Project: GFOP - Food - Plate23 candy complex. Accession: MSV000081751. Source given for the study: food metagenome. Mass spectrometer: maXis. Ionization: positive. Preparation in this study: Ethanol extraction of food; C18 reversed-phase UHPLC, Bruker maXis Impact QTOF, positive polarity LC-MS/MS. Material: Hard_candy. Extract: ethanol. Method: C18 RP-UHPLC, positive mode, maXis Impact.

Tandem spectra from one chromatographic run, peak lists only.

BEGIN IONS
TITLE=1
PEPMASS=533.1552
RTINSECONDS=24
127.036 20
145.046 16
161.027 9
182.032 18
191.038 59
200.043 86
209.047 32
219.016 19
249.028 7
261.027 22
263.060 7
272.065 57
279.038 31
281.069 100
282.074 8
291.038 10
321.046 17
351.058 7
362.095 30
381.070 9
399.080 14
441.090 15
END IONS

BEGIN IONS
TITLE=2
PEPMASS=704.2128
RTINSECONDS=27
127.038 5
145.048 11
163.060 10
185.043 4
191.037 2
200.045 4
203.052 7
209.050 2
272.064 7
281.070 21
325.115 2
362.097 17
365.105 100
366.108 9
END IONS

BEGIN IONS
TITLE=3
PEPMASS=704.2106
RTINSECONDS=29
127.037 6
145.048 13
163.059 12
185.041 4
191.037 3
200.044 4
203.051 7
209.049 2
272.064 5
281.069 19
325.112 3
362.094 16
365.105 100
366.107 10
367.110 2
441.088 2
END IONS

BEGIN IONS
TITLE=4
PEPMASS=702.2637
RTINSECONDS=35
85.028 6
97.027 4
127.036 14
145.048 33
163.059 26
164.063 3
180.086 3
185.040 3
191.037 5
198.094 3
200.043 16
203.051 7
209.046 5
272.063 15
279.037 3
281.070 53
282.073 2
325.111 9
360.151 5
362.096 37
365.104 100
441.093 3
END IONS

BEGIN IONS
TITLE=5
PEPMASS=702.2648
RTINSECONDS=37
127.036 11
145.049 36
163.059 34
180.084 7
185.042 5
191.038 8
198.096 3
200.042 17
203.049 6
209.050 5
272.066 16
281.071 46
309.052 2
325.110 6
343.127 3
360.149 6
362.096 49
363.101 6
365.104 100
366.109 4
399.080 3
441.093 3
END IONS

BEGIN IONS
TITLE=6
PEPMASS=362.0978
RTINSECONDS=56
85.025 7
97.027 10
98.975 6
101.020 7
109.029 5
127.037 35
145.049 18
146.021 6
152.021 6
158.998 11
170.996 6
185.041 29
191.037 12
200.040 10
203.051 100
204.055 6
219.021 9
261.029 13
321.048 6
END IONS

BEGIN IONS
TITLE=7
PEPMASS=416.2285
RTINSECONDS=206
123.115 20
145.047 9
159.063 20
176.088 4
202.103 15
216.121 100
217.125 9
416.227 20
END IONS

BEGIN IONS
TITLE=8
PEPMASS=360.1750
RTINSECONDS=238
127.040 26
303.143 23
360.172 100
END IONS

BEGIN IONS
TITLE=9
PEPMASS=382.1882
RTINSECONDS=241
382.186 100
END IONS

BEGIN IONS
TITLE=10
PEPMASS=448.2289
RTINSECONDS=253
89.059 4
99.041 9
111.042 6
144.075 5
217.043 4
349.184 8
391.196 9
393.207 5
435.216 6
437.237 10
445.221 15
445.722 15
448.228 100
END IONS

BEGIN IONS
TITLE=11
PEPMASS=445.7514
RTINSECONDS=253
89.056 54
133.083 57
155.075 63
233.077 45
331.175 48
347.166 57
349.186 59
375.201 55
391.192 50
393.216 69
435.219 100
437.239 74
END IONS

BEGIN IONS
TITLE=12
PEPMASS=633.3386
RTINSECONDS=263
133.086 11
261.130 6
333.061 7
393.206 6
438.235 6
630.330 26
630.827 7
631.325 6
633.338 100
END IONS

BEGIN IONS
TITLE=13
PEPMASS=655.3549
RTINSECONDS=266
89.058 12
111.042 6
133.082 10
177.113 15
243.122 5
261.132 7
437.241 6
481.262 12
652.339 15
652.842 10
655.352 100
END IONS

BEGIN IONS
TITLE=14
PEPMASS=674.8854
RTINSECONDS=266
87.043 53
89.057 46
133.083 100
177.111 38
305.160 25
349.185 34
393.208 49
437.234 44
525.286 36
END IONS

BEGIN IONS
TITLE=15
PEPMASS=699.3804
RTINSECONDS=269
133.084 17
177.110 7
305.151 6
349.182 5
393.204 4
481.266 10
525.284 9
696.370 21
696.868 13
697.370 6
697.875 6
699.377 100
END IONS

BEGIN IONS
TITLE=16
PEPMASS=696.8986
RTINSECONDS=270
89.059 62
113.058 23
133.084 100
177.110 29
365.106 21
393.215 27
437.236 30
481.256 19
525.294 24
END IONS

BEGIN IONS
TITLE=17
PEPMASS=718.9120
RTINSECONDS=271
89.059 53
133.083 100
177.110 60
217.104 19
239.147 21
261.129 36
305.159 26
349.185 37
365.109 33
393.211 27
437.241 27
481.260 20
482.270 25
525.280 25
END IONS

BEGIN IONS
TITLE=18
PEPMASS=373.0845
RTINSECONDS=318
128.048 17
156.043 31
158.057 5
202.016 62
203.017 8
217.039 100
218.043 7
219.038 5
END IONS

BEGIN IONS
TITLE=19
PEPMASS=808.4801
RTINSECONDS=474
89.059 5
133.084 7
155.066 9
307.264 22
308.264 14
309.284 9
333.289 6
365.106 6
525.288 9
805.464 9
805.971 7
808.479 100
END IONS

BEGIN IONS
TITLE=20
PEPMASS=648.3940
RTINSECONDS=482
89.059 7
133.084 7
184.072 100
185.074 6
193.007 4
265.252 4
283.259 5
305.156 4
309.279 46
310.273 5
349.184 6
365.088 4
437.226 6
481.266 6
525.289 11
569.303 6
570.313 4
END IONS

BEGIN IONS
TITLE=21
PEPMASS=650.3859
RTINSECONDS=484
133.084 25
151.146 5
184.072 100
185.071 10
283.265 7
309.277 66
310.282 20
393.206 7
481.264 14
482.246 6
525.292 7
569.314 6
647.364 7
648.040 7
648.375 15
648.723 7
650.389 61
END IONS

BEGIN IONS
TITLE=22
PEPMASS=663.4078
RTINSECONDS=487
89.058 12
121.102 11
133.086 9
144.076 6
177.112 6
184.073 7
265.249 9
283.262 13
309.278 100
310.288 32
311.283 6
365.104 14
393.213 11
437.232 11
481.255 10
525.288 8
569.309 12
613.333 11
END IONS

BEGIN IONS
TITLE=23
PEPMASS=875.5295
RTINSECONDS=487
89.059 7
133.085 16
177.111 10
305.156 3
309.279 85
310.282 21
311.289 3
349.181 3
365.098 3
375.197 2
393.216 3
437.235 3
479.295 2
481.259 6
482.268 2
525.283 4
569.317 5
787.972 2
872.530 3
873.025 6
873.522 5
875.526 100
END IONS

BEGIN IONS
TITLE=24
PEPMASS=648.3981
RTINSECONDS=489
95.085 10
133.084 22
177.113 9
199.094 9
261.130 7
265.246 7
287.150 6
305.152 9
309.278 100
310.283 24
311.284 6
349.185 5
365.100 6
393.212 12
437.233 6
481.268 11
525.284 9
526.295 6
569.317 9
END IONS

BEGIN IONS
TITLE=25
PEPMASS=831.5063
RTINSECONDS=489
89.058 5
133.083 11
177.110 5
265.250 2
305.158 3
309.278 70
310.282 18
311.288 2
331.176 2
349.183 3
393.215 3
437.236 3
463.247 3
481.263 6
525.287 5
569.315 3
787.981 2
809.485 3
828.488 4
829.008 5
829.999 2
831.502 100
END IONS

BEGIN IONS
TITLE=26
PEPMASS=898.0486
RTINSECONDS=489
89.058 3
133.085 14
155.067 3
177.112 8
221.136 3
265.252 3
309.279 73
310.281 18
311.288 3
349.183 4
365.107 3
437.234 4
481.259 5
507.277 3
525.286 6
569.314 4
875.527 3
876.029 3
894.533 4
895.036 6
895.540 4
898.041 100
END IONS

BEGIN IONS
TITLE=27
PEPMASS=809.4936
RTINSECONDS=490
89.059 7
133.084 14
155.067 2
177.110 6
184.073 2
265.254 4
305.159 3
309.278 79
310.282 20
311.287 3
349.185 3
375.200 3
393.209 2
419.230 2
437.233 3
481.266 5
525.287 4
787.481 2
806.480 8
806.976 6
807.477 2
809.488 100
END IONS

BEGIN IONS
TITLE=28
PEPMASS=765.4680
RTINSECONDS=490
89.057 4
133.084 10
155.070 2
177.111 7
243.124 2
261.132 3
265.254 4
305.161 3
309.278 73
310.282 16
349.179 2
365.105 9
375.210 2
393.202 2
437.236 4
481.259 4
507.411 5
525.285 4
762.450 6
762.955 7
763.459 4
765.460 100
END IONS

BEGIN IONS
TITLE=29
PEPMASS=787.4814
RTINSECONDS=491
89.058 4
133.084 8
177.113 5
184.071 3
243.121 3
265.252 4
283.019 3
309.279 62
310.282 15
331.176 2
349.183 3
437.237 3
481.262 3
507.403 3
525.289 3
765.459 3
765.962 3
784.464 8
784.972 4
785.462 2
785.967 2
787.474 100
END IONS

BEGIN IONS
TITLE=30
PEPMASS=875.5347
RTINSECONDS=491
89.059 4
133.084 14
177.111 5
309.279 86
310.281 18
311.287 3
331.174 2
349.183 3
375.200 2
419.231 3
437.235 5
479.302 6
481.265 3
525.290 4
569.312 3
787.477 2
853.516 4
854.013 2
872.514 5
873.025 7
873.526 3
875.527 100
END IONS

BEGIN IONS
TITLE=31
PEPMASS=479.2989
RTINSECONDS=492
95.088 2
109.097 3
159.062 4
251.039 2
263.235 4
264.238 2
319.227 2
321.237 10
322.241 4
379.286 7
383.314 3
397.298 2
419.277 28
420.278 8
479.298 100
END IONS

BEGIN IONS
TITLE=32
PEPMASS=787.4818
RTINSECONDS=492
89.059 5
133.085 12
177.113 4
184.074 3
265.252 4
309.279 74
310.282 15
311.279 2
331.175 2
349.180 2
393.211 3
437.237 3
481.264 4
525.284 3
569.316 2
743.951 2
765.462 3
765.966 2
784.463 8
784.959 3
785.464 3
787.474 100
END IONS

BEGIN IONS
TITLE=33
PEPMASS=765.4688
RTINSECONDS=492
89.059 5
133.084 9
177.110 8
247.242 2
265.249 3
287.147 3
309.279 83
310.281 16
331.170 3
349.182 3
365.104 5
375.200 2
437.233 3
481.263 5
507.403 6
525.287 5
569.312 3
721.437 2
762.450 4
762.953 5
763.456 5
765.461 100
END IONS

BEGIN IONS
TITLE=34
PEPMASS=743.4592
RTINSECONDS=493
89.059 7
121.098 4
133.086 13
135.113 2
149.132 2
177.111 4
178.117 2
243.123 3
265.250 6
305.157 2
309.277 100
310.282 19
331.177 3
393.204 2
437.234 7
481.266 3
525.371 2
721.441 3
740.438 5
740.940 5
741.448 5
741.931 2
END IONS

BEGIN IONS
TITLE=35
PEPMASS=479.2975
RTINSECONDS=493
159.063 7
251.048 8
252.050 12
307.108 6
308.112 15
309.117 4
321.242 15
322.242 4
363.171 5
364.176 17
365.106 6
365.178 4
379.286 9
417.258 3
419.276 29
420.282 8
477.279 8
479.298 100
END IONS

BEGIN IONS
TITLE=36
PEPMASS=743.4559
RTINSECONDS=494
89.060 7
121.100 2
133.084 11
177.116 2
243.122 2
261.127 2
265.251 3
309.277 86
310.282 18
331.175 3
375.200 2
393.209 3
419.238 2
437.234 5
481.259 4
569.404 2
653.340 3
740.442 7
740.938 6
741.442 3
741.953 3
743.448 100
END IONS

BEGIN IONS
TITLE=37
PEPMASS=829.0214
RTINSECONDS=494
89.059 4
133.084 13
137.055 2
177.112 9
221.140 2
265.250 4
305.159 2
309.279 100
310.282 18
311.281 3
327.202 2
349.182 2
375.205 2
419.226 3
437.238 3
479.296 3
481.266 4
525.285 2
765.461 2
787.994 2
789.530 2
END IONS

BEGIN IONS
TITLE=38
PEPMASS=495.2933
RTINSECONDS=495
181.046 92
195.058 13
251.047 19
253.067 100
272.046 14
293.170 12
295.116 15
307.107 49
308.110 17
363.173 53
364.174 25
379.174 69
380.175 18
393.189 19
407.204 58
408.211 14
419.236 13
421.222 45
422.222 16
441.218 21
477.279 14
495.294 14
END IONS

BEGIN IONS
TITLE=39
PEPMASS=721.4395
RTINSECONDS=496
89.060 5
121.102 5
133.082 7
135.112 3
184.073 3
265.248 5
309.224 3
309.278 88
310.282 24
311.285 6
331.177 4
365.105 4
393.206 3
481.260 3
519.259 4
562.010 3
718.427 8
718.930 6
719.440 7
721.435 100
END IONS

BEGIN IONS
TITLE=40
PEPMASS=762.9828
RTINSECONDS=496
89.058 4
121.100 3
133.085 13
137.058 2
155.069 3
177.113 6
184.069 2
217.104 3
243.121 4
247.244 3
265.247 3
309.279 100
310.278 18
311.284 4
349.181 3
365.104 7
393.210 3
437.242 3
519.251 4
721.414 3
759.474 6
760.495 3
END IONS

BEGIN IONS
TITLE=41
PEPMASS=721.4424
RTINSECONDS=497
89.058 5
133.085 3
184.070 3
243.124 3
265.245 3
309.279 63
310.282 17
311.284 3
365.107 4
699.428 4
718.432 4
718.938 5
721.434 100
END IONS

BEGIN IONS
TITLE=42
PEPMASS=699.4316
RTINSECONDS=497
89.059 4
121.098 4
133.086 8
217.103 3
243.123 4
265.255 3
287.148 4
309.278 66
310.280 16
365.106 5
519.267 6
696.411 8
696.918 5
699.422 100
END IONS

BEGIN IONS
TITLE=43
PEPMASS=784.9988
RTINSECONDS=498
87.045 5
89.057 5
133.086 17
135.113 3
177.112 5
184.073 12
243.118 4
261.128 5
265.259 4
309.279 100
310.278 16
331.176 5
365.105 7
393.198 5
701.485 4
721.937 5
743.433 4
END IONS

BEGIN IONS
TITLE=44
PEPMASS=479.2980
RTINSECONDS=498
203.051 6
207.032 7
223.062 21
224.061 8
225.042 22
251.045 14
252.050 22
299.062 39
300.063 8
307.104 6
308.112 14
309.112 9
319.215 12
321.242 9
363.171 10
364.177 18
365.108 19
417.256 25
418.264 11
419.278 20
477.284 43
479.295 100
END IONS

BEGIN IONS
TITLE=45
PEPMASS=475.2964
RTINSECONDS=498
147.117 6
159.063 28
160.069 8
225.041 5
245.226 11
251.047 84
252.051 13
263.240 11
299.064 6
307.109 100
308.113 26
319.223 16
363.173 93
364.174 32
365.176 5
379.280 10
395.279 7
417.264 14
419.235 6
420.238 7
END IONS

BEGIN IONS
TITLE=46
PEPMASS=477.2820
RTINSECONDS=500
123.116 3
159.061 11
203.054 4
251.046 42
252.050 5
307.109 33
308.113 10
319.224 32
320.228 6
321.242 6
363.170 28
364.176 8
379.285 7
417.194 3
417.262 45
418.267 12
419.281 8
420.283 4
477.283 100
END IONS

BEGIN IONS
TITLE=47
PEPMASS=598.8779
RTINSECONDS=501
89.058 26
133.083 14
155.074 13
307.264 100
308.270 34
309.282 14
365.107 20
END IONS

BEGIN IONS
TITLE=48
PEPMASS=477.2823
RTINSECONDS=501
95.085 2
135.111 1
159.063 4
251.046 7
252.042 2
279.234 3
307.109 8
308.110 2
319.223 38
320.227 6
363.175 5
364.172 2
365.109 2
395.278 3
417.260 48
418.265 16
419.268 4
477.282 100
END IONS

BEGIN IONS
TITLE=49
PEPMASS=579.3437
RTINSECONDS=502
95.083 2
109.099 3
161.133 2
245.224 2
307.261 18
308.260 3
393.211 2
565.291 2
579.343 100
END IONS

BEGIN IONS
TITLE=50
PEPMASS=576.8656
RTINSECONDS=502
109.103 15
307.263 100
308.268 17
309.278 18
END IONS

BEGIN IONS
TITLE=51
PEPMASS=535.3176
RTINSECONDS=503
131.080 3
193.008 3
203.051 4
307.262 20
308.268 7
319.226 3
365.105 3
391.184 3
417.263 4
477.281 11
478.289 4
532.311 3
535.314 100
END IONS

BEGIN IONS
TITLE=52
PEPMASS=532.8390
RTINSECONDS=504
89.056 12
133.086 21
151.151 16
245.228 12
307.262 100
308.265 18
417.255 16
477.281 37
478.276 12
END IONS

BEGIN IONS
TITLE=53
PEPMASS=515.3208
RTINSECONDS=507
81.071 7
307.266 24
308.269 11
513.307 9
515.319 100
END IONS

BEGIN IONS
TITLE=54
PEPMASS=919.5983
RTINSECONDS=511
133.083 3
307.264 9
308.268 4
309.268 3
311.292 4
365.104 5
915.565 14
916.572 23
917.570 8
919.598 100
END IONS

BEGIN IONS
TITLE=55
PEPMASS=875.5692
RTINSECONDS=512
133.084 2
307.265 5
308.263 6
309.273 2
365.107 4
477.282 8
478.284 4
871.537 8
872.540 13
873.539 5
875.571 100
END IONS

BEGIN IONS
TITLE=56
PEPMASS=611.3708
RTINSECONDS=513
133.085 5
283.262 56
284.266 12
365.101 10
611.371 100
END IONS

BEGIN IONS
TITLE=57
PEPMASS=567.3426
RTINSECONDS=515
282.278 3
283.263 38
284.264 10
368.354 4
567.344 100
END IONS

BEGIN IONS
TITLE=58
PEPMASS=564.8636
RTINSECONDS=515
111.042 5
282.282 6
283.262 100
284.267 16
365.103 5
368.355 5
562.376 5
563.352 5
END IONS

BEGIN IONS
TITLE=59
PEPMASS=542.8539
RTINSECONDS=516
177.110 5
203.053 6
283.262 100
284.265 22
365.105 6
366.105 5
479.246 6
END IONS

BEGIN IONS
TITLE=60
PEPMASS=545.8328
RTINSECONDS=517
207.024 10
283.262 77
284.266 21
309.279 9
365.104 11
545.833 100
END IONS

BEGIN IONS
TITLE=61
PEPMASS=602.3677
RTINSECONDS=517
133.086 7
283.266 4
307.263 5
309.278 25
310.281 6
365.103 12
599.387 5
600.388 4
602.365 100
END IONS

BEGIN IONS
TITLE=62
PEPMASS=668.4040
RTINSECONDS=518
89.058 1
97.100 1
99.046 1
111.044 1
133.082 1
193.012 1
207.027 1
283.260 1
309.278 31
310.282 8
311.286 1
393.209 1
435.219 1
479.241 1
523.276 1
567.299 2
569.313 1
609.315 1
622.040 1
668.404 100
END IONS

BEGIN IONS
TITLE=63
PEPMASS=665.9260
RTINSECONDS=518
87.044 3
89.058 3
99.042 3
109.102 2
113.058 2
129.052 3
133.084 8
166.088 3
177.110 3
243.122 2
265.252 4
309.278 100
310.284 26
311.282 3
365.101 4
393.210 2
437.235 3
479.245 3
523.271 2
580.356 2
END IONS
